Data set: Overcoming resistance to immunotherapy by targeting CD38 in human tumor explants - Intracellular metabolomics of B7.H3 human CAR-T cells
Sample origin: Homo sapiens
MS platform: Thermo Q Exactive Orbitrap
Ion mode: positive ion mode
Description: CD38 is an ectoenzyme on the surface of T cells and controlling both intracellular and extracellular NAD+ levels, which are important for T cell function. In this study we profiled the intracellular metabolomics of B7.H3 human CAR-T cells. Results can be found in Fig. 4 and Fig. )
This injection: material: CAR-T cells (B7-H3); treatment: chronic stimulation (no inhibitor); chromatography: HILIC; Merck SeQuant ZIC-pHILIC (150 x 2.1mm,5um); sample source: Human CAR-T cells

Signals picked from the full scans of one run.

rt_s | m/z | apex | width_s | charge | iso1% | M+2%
314 | 248.094 | 6.8e5 | 12 | - | - | -
314 | 138.055 | 6.6e5 | 31 | - | - | -
314 | 100.076 | 6.3e5 | 16 | - | - | -
314 | 274.123 | 5.5e5 | 16 | - | - | -
314 | 158.111 | 4.9e5 | 17 | - | - | -
315 | 262.165 | 7.5e5 | 26 | - | - | -
318 | 224.053 | 4.9e5 | 15 | - | - | -
318 | 148.055 | 3.7e5 | 60 | - | - | -
318 | 260.151 | 3.7e5 | 23 | - | - | -
318 | 225.087 | 3.0e5 | 51 | - | - | -
318 | 207.088 | 2.8e5 | 14 | - | - | -
318 | 103.039 | 2.7e5 | 39 | - | - | -
319 | 173.084 | 2.3e6 | 10 | - | - | -
319 | 273.126 | 2.0e6 | 10 | 1 | 12 | -
319 | 247.093 | 1.5e6 | 22 | - | - | -
319 | 272.130 | 4.9e5 | 9 | - | - | -
319 | 121.069 | 4.9e5 | 46 | - | - | -
319 | 282.119 | 3.4e5 | 36 | - | - | -
319 | 126.079 | 3.2e5 | 19 | - | - | -
320 | 151.098 | 2.3e6 | 8 | - | - | -
320 | 179.093 | 1.6e6 | 8 | - | - | -
320 | 123.067 | 1.1e6 | 6 | - | - | -
320 | 156.077 | 1.1e6 | 8 | - | - | -
320 | 139.098 | 1.0e6 | 13 | - | - | -
320 | 167.093 | 9.6e5 | 12 | - | - | -
320 | 181.109 | 9.5e5 | 8 | - | - | -
320 | 164.093 | 9.0e5 | 9 | - | - | -
320 | 124.040 | 8.7e5 | 17 | - | - | -
320 | 191.093 | 8.6e5 | 8 | - | - | -
320 | 205.109 | 8.3e5 | 8 | - | - | -
320 | 197.104 | 8.2e5 | 7 | - | - | -
320 | 138.103 | 8.1e5 | 8 | - | - | -
320 | 220.120 | 8.0e5 | 8 | - | - | -
320 | 232.095 | 7.9e5 | 24 | - | - | -
320 | 232.120 | 7.9e5 | 9 | - | - | -
320 | 206.104 | 7.7e5 | 9 | - | - | -
320 | 218.104 | 7.1e5 | 7 | - | - | -
320 | 209.104 | 6.9e5 | 8 | - | - | -
320 | 178.109 | 6.6e5 | 7 | - | - | -
320 | 302.135 | 6.5e5 | 23 | - | - | -
320 | 189.087 | 6.2e5 | 57 | - | - | -
320 | 208.120 | 6.1e5 | 9 | - | - | -
320 | 131.082 | 6.0e5 | 8 | - | - | -
320 | 195.088 | 5.9e5 | 8 | - | - | -
320 | 211.119 | 5.2e5 | 10 | - | - | -
320 | 189.114 | 5.2e5 | 21 | - | - | -
320 | 160.061 | 5.0e5 | 23 | - | - | -
320 | 183.088 | 5.0e5 | 9 | - | - | -
320 | 241.082 | 5.0e5 | 27 | - | - | -
320 | 142.061 | 4.9e5 | 8 | - | - | -
320 | 158.093 | 4.8e5 | 10 | - | - | -
320 | 116.082 | 4.7e5 | 10 | - | - | -
320 | 236.115 | 4.6e5 | 13 | - | - | -
320 | 240.098 | 4.4e5 | 52 | - | - | -
320 | 243.124 | 4.2e5 | 24 | - | - | -
320 | 173.105 | 4.2e5 | 12 | - | - | -
320 | 259.130 | 3.9e5 | 13 | - | - | -
320 | 214.109 | 3.9e5 | 16 | - | - | -
320 | 222.135 | 3.8e5 | 8 | - | - | -
320 | 113.082 | 3.8e5 | 15 | - | - | -
320 | 273.146 | 3.6e5 | 12 | - | - | -
320 | 239.114 | 3.2e5 | 48 | - | - | -
320 | 228.134 | 3.2e5 | 16 | - | - | -
320 | 200.093 | 3.0e5 | 16 | - | - | -
320 | 181.072 | 3.0e5 | 8 | - | - | -
320 | 221.114 | 2.9e5 | 28 | - | - | -
320 | 258.135 | 2.8e5 | 14 | - | - | -
320 | 237.135 | 2.8e5 | 7 | - | - | -
320 | 114.075 | 2.7e5 | 27 | - | - | -
320 | 203.093 | 2.6e5 | 9 | - | - | -
321 | 103.087 | 1.2e6 | 8 | - | - | -
321 | 117.066 | 1.1e6 | 8 | - | - | -
321 | 108.068 | 1.1e6 | 15 | - | - | -
321 | 89.071 | 8.9e5 | 17 | - | - | -
321 | 169.109 | 8.9e5 | 7 | - | - | -
321 | 141.077 | 8.6e5 | 8 | - | - | -
321 | 178.098 | 8.6e5 | 17 | - | - | -
321 | 115.087 | 8.5e5 | 8 | - | - | -
321 | 194.104 | 7.8e5 | 8 | - | - | -
321 | 145.097 | 7.2e5 | 8 | - | - | -
321 | 144.113 | 6.6e5 | 8 | - | - | -
321 | 102.066 | 6.5e5 | 6 | - | - | -
321 | 415.099 | 4.8e5 | 41 | - | - | -
321 | 221.104 | 4.0e5 | 12 | - | - | -
321 | 156.113 | 3.9e5 | 14 | - | - | -
321 | 192.125 | 3.8e5 | 9 | - | - | -
321 | 247.130 | 3.6e5 | 14 | - | - | -
321 | 224.115 | 3.6e5 | 10 | - | - | -
321 | 84.056 | 3.5e5 | 16 | - | - | -
321 | 166.071 | 3.1e5 | 55 | - | - | -
321 | 209.092 | 2.8e5 | 22 | - | - | -
321 | 237.099 | 2.7e5 | 65 | - | - | -
322 | 253.080 | 5.2e5 | 24 | - | - | -
322 | 148.067 | 3.6e5 | 13 | - | - | -
322 | 266.104 | 2.8e5 | 9 | - | - | -
323 | 251.070 | 8.6e5 | 13 | - | - | -
324 | 173.100 | 1.9e6 | 14 | - | - | -
324 | 174.089 | 1.9e6 | 14 | - | - | -
324 | 176.092 | 1.3e6 | 34 | - | - | -
324 | 156.085 | 1.2e6 | 15 | - | - | -
324 | 304.084 | 1.1e6 | 12 | - | - | -
324 | 329.115 | 1.1e6 | 12 | - | - | -
324 | 199.089 | 5.9e5 | 15 | - | - | -
324 | 321.082 | 4.8e5 | 24 | - | - | -
324 | 173.107 | 3.8e5 | 10 | - | - | -
324 | 289.130 | 3.0e5 | 17 | - | - | -
326 | 173.086 | 2.1e6 | 9 | - | - | -
326 | 322.094 | 7.7e5 | 9 | - | - | -
326 | 173.031 | 5.7e5 | 14 | - | - | -
326 | 173.117 | 3.0e5 | 16 | - | - | -
327 | 86.060 | 1.4e6 | 30 | - | - | -
328 | 85.076 | 1.7e6 | 5 | - | - | -
328 | 234.098 | 9.4e5 | 48 | - | - | -
328 | 139.113 | 4.3e5 | 6 | - | - | -
328 | 84.064 | 3.0e5 | 34 | - | - | -
328 | 408.058 | 2.7e5 | 10 | - | - | -
329 | 420.151 | 4.8e5 | 19 | - | - | -
330 | 239.067 | 7.6e5 | 68 | - | - | -
330 | 91.107 | 5.1e5 | 15 | - | - | -
330 | 303.100 | 2.9e5 | 57 | - | - | -
331 | 427.168 | 7.6e5 | 16 | - | - | -
331 | 308.118 | 5.9e5 | 49 | 2 | 30 | -
331 | 180.146 | 4.7e5 | 15 | - | - | -
331 | 343.114 | 4.5e5 | 31 | - | - | -
331 | 377.251 | 4.4e5 | 15 | - | - | -
331 | 251.135 | 3.6e5 | 9 | - | - | -
331 | 87.044 | 2.9e5 | 19 | - | - | -
331 | 148.067 | 2.9e5 | 9 | - | - | -
334 | 139.124 | 4.1e5 | 19 | - | - | -
335 | 170.093 | 1.4e6 | 20 | - | - | -
336 | 159.077 | 9.8e5 | 15 | - | - | -
336 | 156.139 | 2.6e5 | 13 | - | - | -
337 | 85.076 | 2.1e6 | 5 | - | - | -
337 | 103.087 | 1.4e6 | 5 | - | - | -
337 | 263.124 | 7.3e5 | 22 | - | - | -
337 | 168.069 | 6.9e5 | 28 | - | - | -
337 | 204.112 | 5.2e5 | 10 | - | - | -
337 | 147.077 | 4.0e5 | 30 | - | - | -
337 | 192.088 | 3.9e5 | 21 | - | - | -
337 | 198.113 | 3.5e5 | 63 | - | - | -
337 | 212.199 | 3.5e5 | 14 | - | - | -
337 | 200.165 | 3.5e5 | 27 | - | - | -
337 | 252.098 | 2.8e5 | 38 | - | - | -
337 | 205.182 | 2.8e5 | 10 | - | - | -
337 | 289.103 | 2.7e5 | 43 | - | - | -
338 | 184.108 | 2.1e6 | 22 | - | - | -
338 | 194.093 | 8.5e5 | 17 | - | - | -
338 | 338.146 | 8.3e5 | 19 | - | - | -
338 | 227.087 | 6.5e5 | 14 | - | - | -
338 | 144.066 | 6.0e5 | 17 | - | - | -
338 | 154.061 | 4.8e5 | 23 | - | - | -
338 | 115.123 | 4.0e5 | 58 | - | - | -
340 | 281.135 | 7.1e5 | 43 | - | - | -
340 | 328.103 | 3.3e5 | 26 | - | - | -
342 | 307.114 | 1.0e6 | 20 | - | - | -
342 | 85.028 | 4.4e5 | 19 | - | - | -
342 | 277.066 | 2.9e5 | 13 | - | - | -
343 | 285.108 | 1.2e6 | 20 | 1 | 14 | -
343 | 190.098 | 6.0e5 | 26 | - | - | -
343 | 261.121 | 4.0e5 | 80 | - | - | -
343 | 84.045 | 3.9e5 | 40 | - | - | -
343 | 203.220 | 3.5e5 | 122 | - | - | -
343 | 329.096 | 2.9e5 | 20 | - | - | -
343 | 332.146 | 2.9e5 | 30 | - | - | -
344 | 163.072 | 1.4e6 | 19 | - | - | -
344 | 275.124 | 1.1e6 | 20 | - | - | -
344 | 112.040 | 9.6e5 | 23 | - | - | -
344 | 145.061 | 4.2e5 | 22 | - | - | -
344 | 186.124 | 3.8e5 | 23 | - | - | -
344 | 123.041 | 3.5e5 | 149 | - | - | -
344 | 205.121 | 3.2e5 | 19 | - | - | -
344 | 164.056 | 2.9e5 | 13 | - | - | -
345 | 286.140 | 8.5e5 | 21 | - | - | -
345 | 145.050 | 3.2e5 | 20 | - | - | -
348 | 204.115 | 5.9e5 | 14 | - | - | -
348 | 315.119 | 4.2e5 | 147 | - | - | -
348 | 260.124 | 3.7e5 | 44 | - | - | -
349 | 162.113 | 1.1e6 | 19 | - | - | -
349 | 112.051 | 9.4e5 | 19 | - | - | -
350 | 217.119 | 2.0e6 | 14 | 1 | 10 | -
350 | 230.066 | 4.2e5 | 51 | - | - | -
351 | 158.045 | 1.8e6 | 18 | - | - | -
351 | 127.062 | 9.3e5 | 15 | - | - | -
351 | 134.118 | 2.9e5 | 30 | - | - | -
351 | 140.034 | 2.7e5 | 21 | - | - | -
352 | 203.055 | 1.5e6 | 26 | - | - | -
352 | 190.071 | 3.5e5 | 22 | - | - | -
352 | 130.087 | 3.3e5 | 25 | - | - | -
352 | 320.109 | 3.2e5 | 12 | - | - | -
354 | 85.076 | 1.3e6 | 5 | - | - | -
354 | 103.087 | 8.0e5 | 5 | - | - | -
354 | 118.082 | 4.2e5 | 5 | - | - | -
354 | 87.092 | 3.7e5 | 8 | - | - | -
354 | 116.071 | 3.2e5 | 34 | - | - | -
355 | 311.168 | 2.3e6 | 21 | 1 | 7 | -
355 | 304.151 | 1.5e6 | 21 | 1 | 17 | -
355 | 127.073 | 1.2e6 | 15 | - | - | -
355 | 216.070 | 4.5e5 | 34 | - | - | -
355 | 211.012 | 4.1e5 | 13 | - | - | -
355 | 106.087 | 3.4e5 | 16 | - | - | -
356 | 190.083 | 8.5e5 | 15 | - | - | -
356 | 138.122 | 3.4e5 | 19 | - | - | -
356 | 185.045 | 3.3e5 | 26 | - | - | -
356 | 199.181 | 2.7e5 | 23 | - | - | -
358 | 118.081 | 4.7e5 | 15 | - | - | -
358 | 173.129 | 2.9e5 | 28 | - | - | -
359 | 196.109 | 1.6e6 | 21 | 1 | 11 | -
359 | 377.251 | 5.4e5 | 18 | - | - | -
359 | 91.107 | 4.4e5 | 16 | - | - | -
359 | 221.092 | 2.6e5 | 21 | - | - | -
361 | 269.088 | 2.0e6 | 19 | - | - | -
361 | 195.077 | 1.0e6 | 42 | - | - | -
361 | 370.234 | 4.4e5 | 15 | - | - | -
361 | 74.087 | 3.1e5 | 14 | - | - | -
362 | 291.070 | 1.9e6 | 19 | 1 | 12 | -
362 | 307.044 | 6.2e5 | 16 | - | - | -
363 | 118.090 | 6.5e5 | 16 | - | - | -
363 | 119.084 | 3.5e5 | 9 | - | - | -
364 | 185.165 | 8.3e5 | 22 | - | - | -
364 | 259.093 | 6.5e5 | 37 | - | - | -
365 | 140.068 | 6.5e5 | 22 | - | - | -
369 | 248.150 | 7.3e5 | 20 | - | - | -
369 | 331.114 | 7.3e5 | 18 | - | - | -
370 | 277.103 | 1.9e6 | 18 | 1 | 14 | -
370 | 90.066 | 1.7e6 | 12 | - | - | -
370 | 228.098 | 1.0e6 | 18 | - | - | -
370 | 171.028 | 6.6e5 | 13 | - | - | -
370 | 262.092 | 3.8e5 | 97 | - | - | -
371 | 276.119 | 3.7e5 | 20 | - | - | -
371 | 156.051 | 3.1e5 | 12 | - | - | -
375 | 239.087 | 6.3e5 | 18 | - | - | -
375 | 203.093 | 3.6e5 | 9 | - | - | -
375 | 217.104 | 2.6e5 | 14 | - | - | -
376 | 253.080 | 1.3e6 | 40 | 1 | 11 | -
376 | 328.121 | 1.2e6 | 13 | - | - | -
376 | 185.056 | 9.8e5 | 29 | - | - | -
377 | 145.072 | 5.6e5 | 13 | - | - | -
377 | 156.067 | 4.9e5 | 13 | - | - | -
377 | 152.054 | 4.6e5 | 22 | - | - | -
377 | 272.125 | 4.1e5 | 23 | - | - | -
377 | 146.060 | 2.6e5 | 14 | - | - | -
378 | 203.093 | 7.5e5 | 12 | - | - | -
378 | 282.120 | 3.7e5 | 18 | - | - | -
378 | 188.103 | 3.0e5 | 33 | - | - | -
379 | 90.055 | 2.0e6 | 8 | - | - | -
380 | 185.065 | 1.3e6 | 13 | - | - | -
380 | 307.077 | 1.0e6 | 14 | - | - | -
380 | 107.066 | 7.0e5 | 22 | - | - | -
380 | 204.100 | 6.6e5 | 15 | - | - | -
380 | 104.053 | 6.2e5 | 18 | - | - | -
380 | 155.075 | 5.5e5 | 21 | - | - | -
380 | 206.100 | 3.3e5 | 18 | - | - | -
382 | 133.032 | 2.5e6 | 20 | 1 | 6 | 7
382 | 157.097 | 1.3e6 | 35 | - | - | -
382 | 140.045 | 9.4e5 | 22 | - | - | -
382 | 316.223 | 8.2e5 | 20 | - | - | -
382 | 229.099 | 7.1e5 | 14 | - | - | -
382 | 281.080 | 4.0e5 | 13 | - | - | -
382 | 153.114 | 3.8e5 | 20 | - | - | -
382 | 146.045 | 3.4e5 | 14 | - | - | -
382 | 306.081 | 2.7e5 | 14 | - | - | -
383 | 157.072 | 6.2e5 | 21 | - | - | -
384 | 107.061 | 1.1e6 | 20 | - | - | -
384 | 203.095 | 6.8e5 | 6 | - | - | -
384 | 156.066 | 5.2e5 | 26 | - | - | -
385 | 208.108 | 1.3e6 | 18 | 1 | 12 | -
385 | 149.071 | 8.1e5 | 31 | - | - | -
385 | 177.114 | 4.6e5 | 20 | - | - | -
385 | 200.036 | 3.0e5 | 20 | - | - | -
386 | 206.090 | 5.2e5 | 19 | - | - | -
388 | 230.103 | 5.0e5 | 24 | - | - | -
389 | 156.078 | 3.9e5 | 26 | - | - | -
389 | 147.115 | 3.2e5 | 8 | - | - | -
390 | 87.044 | 1.5e6 | 11 | - | - | -
390 | 231.124 | 4.5e5 | 33 | - | - | -
391 | 273.108 | 1.2e6 | 19 | 1 | 14 | -
391 | 90.092 | 9.4e5 | 12 | - | - | -
391 | 146.113 | 4.6e5 | 6 | - | - | -
392 | 112.051 | 2.1e6 | 16 | - | - | -
392 | 232.082 | 1.7e6 | 20 | 1 | 13 | -
392 | 178.123 | 1.0e6 | 27 | 1 | 13 | -
392 | 221.114 | 9.6e5 | 19 | - | - | -
392 | 170.118 | 5.4e5 | 26 | - | - | -
393 | 263.124 | 4.9e5 | 15 | - | - | -
393 | 297.108 | 4.6e5 | 22 | - | - | -
395 | 104.107 | 1.2e6 | 19 | - | - | -
395 | 244.093 | 1.1e6 | 16 | - | - | -
395 | 72.045 | 3.3e5 | 27 | - | - | -
395 | 179.082 | 3.1e5 | 21 | - | - | -
396 | 189.087 | 2.0e6 | 15 | 1 | 9 | -
396 | 113.108 | 3.7e5 | 13 | - | - | -
396 | 216.098 | 3.1e5 | 18 | - | - | -
400 | 261.108 | 6.4e5 | 21 | - | - | -
402 | 248.151 | 2.3e6 | 17 | - | - | -
402 | 128.954 | 1.6e6 | 85 | - | - | -
402 | 186.160 | 1.5e6 | 46 | - | - | -
402 | 177.087 | 7.8e5 | 14 | - | - | -
402 | 165.103 | 5.1e5 | 13 | - | - | -
402 | 204.135 | 4.1e5 | 19 | - | - | -
402 | 255.109 | 3.0e5 | 18 | - | - | -
404 | 129.066 | 6.6e5 | 14 | - | - | -
405 | 152.057 | 1.3e6 | 15 | - | - | -
405 | 133.072 | 5.2e5 | 14 | - | - | -
406 | 205.105 | 1.3e6 | 13 | - | - | -
406 | 249.154 | 3.3e5 | 17 | - | - | -
408 | 225.135 | 1.0e6 | 22 | 1 | 14 | -
408 | 200.053 | 5.9e5 | 12 | - | - | -
408 | 249.135 | 5.0e5 | 75 | - | - | -
409 | 145.072 | 7.2e5 | 13 | - | - | -
409 | 200.103 | 6.0e5 | 31 | - | - | -
409 | 146.045 | 5.5e5 | 15 | - | - | -
410 | 148.097 | 3.8e5 | 22 | - | - | -
410 | 174.039 | 3.4e5 | 18 | - | - | -
410 | 268.130 | 3.4e5 | 53 | - | - | -
411 | 188.056 | 5.5e5 | 14 | - | - | -
413 | 202.083 | 5.1e5 | 15 | - | - | -
415 | 134.081 | 3.7e5 | 24 | - | - | -
416 | 187.108 | 2.3e6 | 21 | - | - | -
416 | 225.087 | 5.4e5 | 32 | - | - | -
416 | 342.130 | 3.9e5 | 23 | - | - | -
417 | 181.029 | 9.0e5 | 38 | - | - | -
417 | 183.124 | 8.6e5 | 14 | - | - | -
417 | 203.139 | 7.0e5 | 15 | - | - | -
417 | 190.083 | 6.9e5 | 12 | - | - | -
417 | 218.114 | 4.5e5 | 11 | - | - | -
417 | 170.129 | 4.0e5 | 12 | - | - | -
417 | 130.087 | 3.4e5 | 42 | - | - | -
418 | 236.064 | 5.6e5 | 12 | - | - | -
418 | 157.134 | 3.7e5 | 18 | - | - | -
419 | 146.981 | 1.3e6 | 101 | - | - | -
419 | 211.012 | 9.4e5 | 12 | - | - | -
419 | 276.119 | 7.7e5 | 12 | - | - | -
419 | 166.061 | 3.8e5 | 11 | - | - | -
419 | 367.087 | 3.5e5 | 9 | - | - | -
419 | 241.119 | 2.7e5 | 18 | - | - | -
421 | 125.035 | 1.1e6 | 12 | - | - | -
421 | 243.061 | 9.7e5 | 27 | 1 | 12 | -
421 | 328.160 | 5.7e5 | 8 | - | - | -
421 | 209.093 | 5.6e5 | 21 | - | - | -
421 | 129.103 | 4.8e5 | 14 | - | - | -
421 | 186.124 | 4.2e5 | 19 | - | - | -
421 | 226.119 | 3.3e5 | 27 | - | - | -
421 | 169.098 | 3.2e5 | 21 | - | - | -
422 | 196.004 | 1.1e6 | 28 | - | - | -
422 | 104.993 | 3.7e5 | 34 | - | - | -
423 | 165.051 | 1.5e6 | 39 | - | - | -
423 | 260.124 | 9.4e5 | 8 | - | - | -
423 | 271.091 | 3.9e5 | 27 | - | - | -
423 | 140.002 | 3.1e5 | 33 | - | - | -
423 | 456.166 | 2.8e5 | 12 | - | - | -
424 | 201.040 | 6.7e5 | 13 | - | - | -
424 | 269.125 | 4.4e5 | 30 | - | - | -
425 | 267.059 | 1.0e6 | 8 | - | - | -
425 | 280.139 | 9.7e5 | 10 | - | - | -
425 | 262.129 | 6.1e5 | 9 | - | - | -
425 | 331.064 | 5.3e5 | 14 | - | - | -
425 | 246.074 | 4.7e5 | 9 | - | - | -
425 | 362.146 | 4.4e5 | 10 | - | - | -
425 | 244.129 | 4.1e5 | 14 | - | - | -
425 | 237.099 | 2.6e5 | 13 | - | - | -
425 | 270.109 | 2.6e5 | 26 | - | - | -
426 | 286.104 | 1.5e6 | 8 | 1 | 14 | -
426 | 289.103 | 1.5e6 | 8 | - | - | -
426 | 130.050 | 1.4e6 | 7 | - | - | -
426 | 274.140 | 1.2e6 | 12 | - | - | -
426 | 121.076 | 1.1e6 | 8 | - | - | -
426 | 317.098 | 8.6e5 | 7 | - | - | -
426 | 316.114 | 7.2e5 | 10 | - | - | -
426 | 196.108 | 6.7e5 | 10 | - | - | -
426 | 284.134 | 6.6e5 | 7 | - | - | -
426 | 274.104 | 6.5e5 | 19 | - | - | -
426 | 300.057 | 5.8e5 | 7 | - | - | -
426 | 296.098 | 5.2e5 | 6 | - | - | -
426 | 319.052 | 5.0e5 | 9 | - | - | -
426 | 328.103 | 4.9e5 | 8 | - | - | -
426 | 242.114 | 4.3e5 | 56 | - | - | -
426 | 323.088 | 3.7e5 | 8 | - | - | -
426 | 108.068 | 3.6e5 | 8 | - | - | -
426 | 226.083 | 3.6e5 | 13 | - | - | -
426 | 378.115 | 3.4e5 | 6 | - | - | -
426 | 303.119 | 3.3e5 | 19 | - | - | -
426 | 338.099 | 3.1e5 | 13 | - | - | -
426 | 205.119 | 3.0e5 | 9 | - | - | -
426 | 279.059 | 3.0e5 | 9 | - | - | -
426 | 244.082 | 2.9e5 | 13 | - | - | -
426 | 300.119 | 2.8e5 | 10 | - | - | -
426 | 268.093 | 2.7e5 | 7 | - | - | -
426 | 140.035 | 2.6e5 | 7 | - | - | -
428 | 154.050 | 2.4e6 | 7 | - | - | -
428 | 171.077 | 2.3e6 | 8 | - | - | -
428 | 199.072 | 2.3e6 | 8 | 1 | 8 | -
428 | 278.075 | 2.2e6 | 8 | 1 | 14 | -
428 | 214.071 | 2.0e6 | 10 | 1 | 10 | -
428 | 339.130 | 1.7e6 | 27 | - | - | -
428 | 124.063 | 1.6e6 | 9 | - | - | -
428 | 220.082 | 1.5e6 | 8 | - | - | -
428 | 149.071 | 1.5e6 | 8 | - | - | -
428 | 109.040 | 1.3e6 | 7 | - | - | -
428 | 386.120 | 1.3e6 | 8 | - | - | -
428 | 273.072 | 1.1e6 | 7 | - | - | -
